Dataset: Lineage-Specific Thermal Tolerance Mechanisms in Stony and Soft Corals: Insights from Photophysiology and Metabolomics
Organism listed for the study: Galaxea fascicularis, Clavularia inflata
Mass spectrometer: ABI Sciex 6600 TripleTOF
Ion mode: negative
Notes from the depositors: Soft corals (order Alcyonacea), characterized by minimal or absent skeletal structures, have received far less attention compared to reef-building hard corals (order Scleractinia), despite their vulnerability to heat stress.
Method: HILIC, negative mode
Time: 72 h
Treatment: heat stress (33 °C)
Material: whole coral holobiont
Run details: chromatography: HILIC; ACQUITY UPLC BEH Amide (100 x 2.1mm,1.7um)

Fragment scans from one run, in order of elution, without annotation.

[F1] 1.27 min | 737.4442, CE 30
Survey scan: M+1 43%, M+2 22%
89.0262:1 119.0345:1 557.4744:2 663.4675:1 737.4511:100

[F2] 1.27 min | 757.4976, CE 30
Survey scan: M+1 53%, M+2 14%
253.2160:2 293.2473:2 521.2859:38 757.5003:100

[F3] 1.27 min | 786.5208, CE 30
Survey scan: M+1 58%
89.0264:1 521.2839:2 723.5309:1 726.5384:3 726.5651:2 748.5259:5 750.5439:24 750.5907:4 757.4897:9 786.5308:100

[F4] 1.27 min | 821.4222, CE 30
61.9899:14 281.2479:17 307.1902:18 747.5499:28 763.4399:35 763.4807:7 780.5898:7 780.6251:7 786.4799:14 786.5325:100

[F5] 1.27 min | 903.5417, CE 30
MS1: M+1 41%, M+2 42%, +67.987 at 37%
393.1022:13 723.5016:100

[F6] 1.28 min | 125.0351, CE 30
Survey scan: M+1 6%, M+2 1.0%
42.0001:100

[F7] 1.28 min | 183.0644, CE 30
41.9987:34 45.9950:14 68.9982:97 80.9652:38 95.0091:21 109.0166:100 123.0053:24 137.0185:62 138.9744:38

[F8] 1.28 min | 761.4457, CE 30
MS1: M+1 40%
524.3016:1 761.4508:100

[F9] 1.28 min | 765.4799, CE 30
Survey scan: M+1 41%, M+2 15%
765.4817:100

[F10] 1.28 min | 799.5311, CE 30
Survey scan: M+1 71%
61.9889:7 765.4860:100

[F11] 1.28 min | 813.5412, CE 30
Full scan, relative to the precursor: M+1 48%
61.9880:100 739.4791:8 739.5106:11 750.5449:21 752.5834:6 753.5374:14 753.5737:9 813.5311:12

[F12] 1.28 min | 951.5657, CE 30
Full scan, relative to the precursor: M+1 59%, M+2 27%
863.4873:4 919.5032:1 919.5471:9 951.5705:100

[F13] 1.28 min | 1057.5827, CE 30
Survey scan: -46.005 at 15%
125.0345:18 275.1956:24 379.1130:8 397.1259:8 655.3254:5 655.3506:5 919.5665:37 931.5569:100 951.5477:69 951.5901:38

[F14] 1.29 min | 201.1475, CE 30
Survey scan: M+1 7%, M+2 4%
59.0168:43 201.1478:100

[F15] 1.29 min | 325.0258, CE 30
59.0143:23 97.0271:7 124.0452:46 148.0334:37 150.0549:18 166.0524:39 173.0732:20 191.0451:10 196.0629:100 275.1644:37 293.1748:26

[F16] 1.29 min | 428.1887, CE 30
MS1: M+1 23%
61.9884:100 99.0473:7 177.0894:4

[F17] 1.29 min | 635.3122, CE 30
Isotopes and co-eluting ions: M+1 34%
125.0350:100

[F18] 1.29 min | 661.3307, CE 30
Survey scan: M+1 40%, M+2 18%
125.0346:36 539.2994:100 617.3399:27

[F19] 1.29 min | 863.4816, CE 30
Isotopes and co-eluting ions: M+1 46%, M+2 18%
736.5497:2 737.5193:4 737.5558:6 836.5481:5 863.4769:100

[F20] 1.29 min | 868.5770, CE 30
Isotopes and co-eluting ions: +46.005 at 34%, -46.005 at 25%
89.0231:4 116.9283:25 117.0198:28 125.0323:7 728.5528:17 750.5331:34 750.5642:21 767.4938:9 794.5693:100 808.6331:44 818.6142:4 868.5722:32

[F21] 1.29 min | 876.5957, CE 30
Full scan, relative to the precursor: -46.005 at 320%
588.4844:5 699.4861:3 750.5492:100 814.5815:11 876.6008:11

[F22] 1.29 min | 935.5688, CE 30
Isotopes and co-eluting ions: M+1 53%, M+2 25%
301.2099:1 397.1358:1 633.3266:1 651.3391:1 681.3391:1 903.5488:13 935.5765:100

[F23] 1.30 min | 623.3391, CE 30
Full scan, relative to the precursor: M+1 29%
253.0905:21 253.1027:13 283.2393:29 327.2320:100 579.2529:44

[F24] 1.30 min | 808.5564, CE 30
71.0116:4 119.0346:11 161.0453:9 568.4755:12 733.5878:13 746.6134:27 748.4952:37 748.5379:100 748.5664:27 756.5582:13 756.5938:20

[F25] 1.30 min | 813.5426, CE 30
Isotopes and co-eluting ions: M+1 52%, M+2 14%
61.9885:100 739.5009:12 750.5308:5 752.5438:5 753.5498:5 753.5807:7 813.5426:33

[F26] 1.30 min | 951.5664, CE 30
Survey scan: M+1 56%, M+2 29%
863.4885:3 919.5568:10 951.5745:100

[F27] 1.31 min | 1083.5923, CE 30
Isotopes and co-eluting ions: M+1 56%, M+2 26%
125.0348:64 301.2152:20 397.1286:23 655.3356:43 673.3459:42 681.3525:17 749.5381:22 751.5603:22 951.5388:15 951.5651:27 951.5969:45 957.5341:58 957.5629:100 1083.5891:16

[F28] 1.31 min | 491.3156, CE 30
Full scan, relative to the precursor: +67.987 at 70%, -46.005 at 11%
161.0442:6 255.2313:100

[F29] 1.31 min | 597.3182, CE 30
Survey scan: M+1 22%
61.9871:4 253.0920:37 257.2224:4 301.2162:100 553.2411:14

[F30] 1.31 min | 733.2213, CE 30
125.0369:30 397.1286:54 531.1517:31 607.1829:100

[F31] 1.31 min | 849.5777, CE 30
54.0379:14 98.0241:24 750.5366:100 750.5666:93 764.4500:40 786.5229:68 849.5662:99

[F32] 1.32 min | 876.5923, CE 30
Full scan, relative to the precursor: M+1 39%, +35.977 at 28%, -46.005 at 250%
125.0353:6 750.5067:6 750.5539:100 774.5164:6 774.5458:10 814.5812:18 846.6176:8

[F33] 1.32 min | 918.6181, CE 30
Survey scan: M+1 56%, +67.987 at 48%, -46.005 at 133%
125.0347:100 774.5360:68

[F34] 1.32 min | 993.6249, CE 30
275.1984:21 276.1985:11 277.2151:12 379.1220:17 655.3372:11 656.3297:16 657.3275:17 657.3583:13 675.3630:18 681.3433:18 701.3629:17 933.5339:100 933.5841:24 957.5868:22

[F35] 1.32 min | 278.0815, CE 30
41.9999:42 54.0367:100 59.0142:4 61.9894:23 79.9555:26 98.0248:14 109.0448:25 137.0401:34 153.0321:6 192.0393:20

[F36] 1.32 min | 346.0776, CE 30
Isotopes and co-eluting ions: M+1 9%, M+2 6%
61.9865:8 66.0003:18 98.0227:5 112.0399:36 113.0231:8 124.0047:16 126.0226:27 136.0419:8 148.0383:6 151.9971:100 166.0519:25 177.0677:16 186.0438:16 286.0485:16

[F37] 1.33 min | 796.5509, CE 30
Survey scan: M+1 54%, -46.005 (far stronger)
570.4802:4 736.2313:3 736.5312:100 744.5359:6 750.5320:7 750.5547:16 750.5814:4

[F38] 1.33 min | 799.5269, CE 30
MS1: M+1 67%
61.9890:100 275.1965:6 725.5370:6 738.5345:5 739.5378:13 752.5524:13 796.5777:26 799.5292:30

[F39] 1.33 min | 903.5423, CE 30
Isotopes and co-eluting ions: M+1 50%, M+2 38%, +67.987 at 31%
750.5488:100 810.5970:62

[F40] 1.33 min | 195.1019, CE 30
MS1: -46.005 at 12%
69.0317:100

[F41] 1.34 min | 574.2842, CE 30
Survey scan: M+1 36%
61.9891:100 253.0947:7 275.1989:7 276.1997:4 277.2151:11 278.2209:20

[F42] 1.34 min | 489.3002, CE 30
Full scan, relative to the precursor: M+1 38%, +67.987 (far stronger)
112.0394:7 141.0582:6 253.0912:5 253.1108:8 253.2130:100 309.2084:4

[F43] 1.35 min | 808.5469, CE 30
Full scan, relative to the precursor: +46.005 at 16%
179.0554:3 568.4705:4 628.5512:7 748.5419:100 748.5993:8 750.5320:15 750.5814:5 786.5382:17

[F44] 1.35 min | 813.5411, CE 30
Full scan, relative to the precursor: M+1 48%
61.9885:100 739.5312:3 750.5485:12 750.5769:3 753.5602:12 813.5476:44

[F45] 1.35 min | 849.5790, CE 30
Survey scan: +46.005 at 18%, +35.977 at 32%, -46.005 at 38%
98.0238:24 336.2119:3 737.5392:5 737.5716:19 750.5325:41 750.5613:53 764.4615:5 775.5543:64 789.5500:15 811.6478:20 849.5815:100

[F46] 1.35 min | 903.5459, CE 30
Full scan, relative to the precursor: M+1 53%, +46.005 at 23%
148.0067:1 379.1237:1 723.5096:1 900.6574:5 903.5519:100

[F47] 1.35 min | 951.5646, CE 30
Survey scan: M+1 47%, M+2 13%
863.4849:3 903.5309:1 919.5396:10 951.5713:100

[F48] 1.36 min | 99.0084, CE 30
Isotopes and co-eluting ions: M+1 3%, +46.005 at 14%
41.0054:69 42.0010:56 59.0164:100 68.9991:72 99.0103:86

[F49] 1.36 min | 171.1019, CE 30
41.9992:4 59.0158:11 79.9569:12 96.9582:100 125.0923:15

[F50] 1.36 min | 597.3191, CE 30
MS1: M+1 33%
59.0147:3 87.0067:3 253.0912:22 257.2231:6 301.2153:100

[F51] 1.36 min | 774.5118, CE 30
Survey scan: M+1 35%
301.2245:2 736.5302:19 738.5077:4 738.5560:10 756.5078:3 774.5225:100

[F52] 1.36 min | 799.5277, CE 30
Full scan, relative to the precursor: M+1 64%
61.9891:100 725.5354:7 739.4944:3 739.5498:12 799.5335:18

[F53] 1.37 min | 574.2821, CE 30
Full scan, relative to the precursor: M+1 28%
61.9888:100 253.0876:4 254.0984:4 275.2029:15 277.2112:8 277.2299:6 278.2188:16

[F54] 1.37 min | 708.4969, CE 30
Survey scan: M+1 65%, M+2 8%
89.0231:10 113.0269:1 119.0355:9 161.0363:1 179.0574:6 196.1056:1 278.2175:3 505.4237:8 528.4363:28 708.4998:100

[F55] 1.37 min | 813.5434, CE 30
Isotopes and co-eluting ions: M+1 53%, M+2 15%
61.9885:100 750.5312:3 753.5599:12 813.5482:26

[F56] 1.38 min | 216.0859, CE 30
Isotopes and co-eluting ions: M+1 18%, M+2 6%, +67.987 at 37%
41.0057:100 44.9969:79 82.0658:71 136.0527:91

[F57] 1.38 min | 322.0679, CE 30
59.0186:26 65.9992:68 112.0401:88 148.0308:67 166.0530:100

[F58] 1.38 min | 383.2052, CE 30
347.2562:100 365.2620:9

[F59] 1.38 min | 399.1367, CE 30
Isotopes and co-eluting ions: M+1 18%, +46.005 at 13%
59.0132:20 87.0115:24 97.0312:21 110.0207:27 112.0387:16 113.0627:9 124.0343:27 124.0449:24 138.0554:25 149.0219:37 155.0709:38 156.0660:100 180.0277:29 226.0712:20

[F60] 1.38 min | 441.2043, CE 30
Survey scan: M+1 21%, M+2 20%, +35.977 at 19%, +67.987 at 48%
59.0135:22 61.9914:34 111.0174:100 112.0377:60 194.0047:66 259.0884:46

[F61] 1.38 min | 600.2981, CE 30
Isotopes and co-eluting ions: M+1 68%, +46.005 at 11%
61.9888:100 87.0122:9 88.0052:5 253.1004:31 304.2338:17 375.2185:72 393.2291:20 407.1228:50

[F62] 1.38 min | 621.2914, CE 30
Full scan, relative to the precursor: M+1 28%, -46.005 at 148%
111.0195:100 513.2457:5 577.2392:50 577.3057:5 621.2832:6

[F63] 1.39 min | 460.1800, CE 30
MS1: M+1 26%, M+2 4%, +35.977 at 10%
61.9891:100 111.0196:6 403.2445:4 403.2699:20

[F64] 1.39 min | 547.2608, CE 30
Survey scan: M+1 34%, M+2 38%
111.0063:13 249.1864:8 251.1985:100 253.0960:20 273.1847:12 275.2039:12 332.1491:41 458.2368:21 475.2332:16 475.2653:11 488.2266:38 503.2363:6 503.2468:31 529.2378:23

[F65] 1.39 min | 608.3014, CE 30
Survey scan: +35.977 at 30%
54.0351:39 98.0256:50 171.1025:9 506.1861:30 528.2197:15 532.1682:100 564.2009:32

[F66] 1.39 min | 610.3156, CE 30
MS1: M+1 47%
54.0364:24 98.0228:100 98.0294:29 117.0188:6 253.0915:19 393.2472:12

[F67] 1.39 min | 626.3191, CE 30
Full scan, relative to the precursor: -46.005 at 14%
61.9889:100 87.0050:4 111.0199:67 365.2622:27 401.2448:19

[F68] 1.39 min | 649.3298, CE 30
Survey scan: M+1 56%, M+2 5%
111.0191:100 126.0614:29 251.0963:41 291.1540:44 397.1333:31

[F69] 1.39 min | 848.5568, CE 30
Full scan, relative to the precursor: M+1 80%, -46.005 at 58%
335.2254:7 736.5414:100 736.5820:7 774.5329:8 812.6394:3

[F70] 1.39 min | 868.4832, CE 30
111.0231:13 116.9284:68 117.0190:81 556.4695:6 570.4664:6 736.5364:20 750.4988:13 750.5197:10 750.5457:100 794.5549:21 794.5816:55 808.6133:7 808.6353:55

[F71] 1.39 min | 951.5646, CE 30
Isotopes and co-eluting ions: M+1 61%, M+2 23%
863.4792:5 919.5494:14 951.5701:100

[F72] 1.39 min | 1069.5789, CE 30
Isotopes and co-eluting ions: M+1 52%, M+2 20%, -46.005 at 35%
111.0189:64 379.1153:26 397.1383:14 655.3492:23 673.3397:23 681.3477:61 699.3350:16 951.5352:5 951.5682:100 957.5669:89 1009.5717:5 1069.5724:25

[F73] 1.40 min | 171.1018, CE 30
41.9999:32 54.0357:30 96.9609:100

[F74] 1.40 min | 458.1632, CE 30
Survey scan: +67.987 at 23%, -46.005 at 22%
61.9893:100 153.0357:5

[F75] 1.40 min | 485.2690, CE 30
249.1864:100 253.0931:38 305.1721:8

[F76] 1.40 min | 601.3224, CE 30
61.9892:87 89.0216:37 111.0185:100 375.2190:20

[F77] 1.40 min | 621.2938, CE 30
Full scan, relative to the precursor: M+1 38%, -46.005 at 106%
111.0193:100 577.2442:52

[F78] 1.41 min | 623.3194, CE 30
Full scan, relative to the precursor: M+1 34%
111.0197:100 253.0943:7 283.2445:5 327.2312:39 623.3115:4

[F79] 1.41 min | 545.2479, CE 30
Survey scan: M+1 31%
59.0157:4 249.1862:100 253.0908:28 253.1128:4 347.2592:7 365.2636:8

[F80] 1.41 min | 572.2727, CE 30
61.9889:51 253.0909:19 254.0936:9 275.2008:97 276.2043:100

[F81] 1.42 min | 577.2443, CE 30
61.9889:29 87.0102:8 275.2052:19 276.2048:14 281.2497:100 486.2235:19 513.2469:29

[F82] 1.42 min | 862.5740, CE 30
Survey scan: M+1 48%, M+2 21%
750.5472:100

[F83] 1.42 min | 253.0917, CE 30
59.0140:37 61.9893:100 63.9942:18 83.0111:4 89.0291:9

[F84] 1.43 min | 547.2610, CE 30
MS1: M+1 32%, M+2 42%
251.2002:100 253.0927:24 275.2027:48 314.1292:11 332.1487:7 422.1797:13 422.2677:8 459.2464:13 474.1880:9 474.2130:21 475.2487:23 475.2692:12 488.2132:13 503.2420:42

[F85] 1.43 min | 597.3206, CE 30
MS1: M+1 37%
253.0931:15 257.2304:6 301.2186:100

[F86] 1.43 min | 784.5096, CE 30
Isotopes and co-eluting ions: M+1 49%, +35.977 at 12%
89.0244:1 748.4998:1 748.5335:35 751.5637:3 784.5111:100

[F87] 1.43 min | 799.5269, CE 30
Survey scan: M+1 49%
61.9892:100 736.5169:5 739.5324:4 784.5115:4 799.5159:19

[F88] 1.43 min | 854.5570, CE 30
116.9276:7 117.0198:6 736.5426:13 750.5166:3 750.5541:13 780.5958:100

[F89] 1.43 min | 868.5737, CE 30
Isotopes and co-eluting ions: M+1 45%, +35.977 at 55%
89.0240:17 116.9300:26 117.0192:18 750.5325:34 750.5537:27 750.5724:21 780.5879:17 794.5378:17 794.5663:28 808.6298:100 808.6808:9 818.5897:13 868.5621:9 868.5778:34

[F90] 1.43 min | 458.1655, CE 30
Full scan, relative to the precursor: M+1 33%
61.9884:100 112.0458:3 347.2528:23

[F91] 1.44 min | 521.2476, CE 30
153.0026:10 293.2408:100 293.2528:43
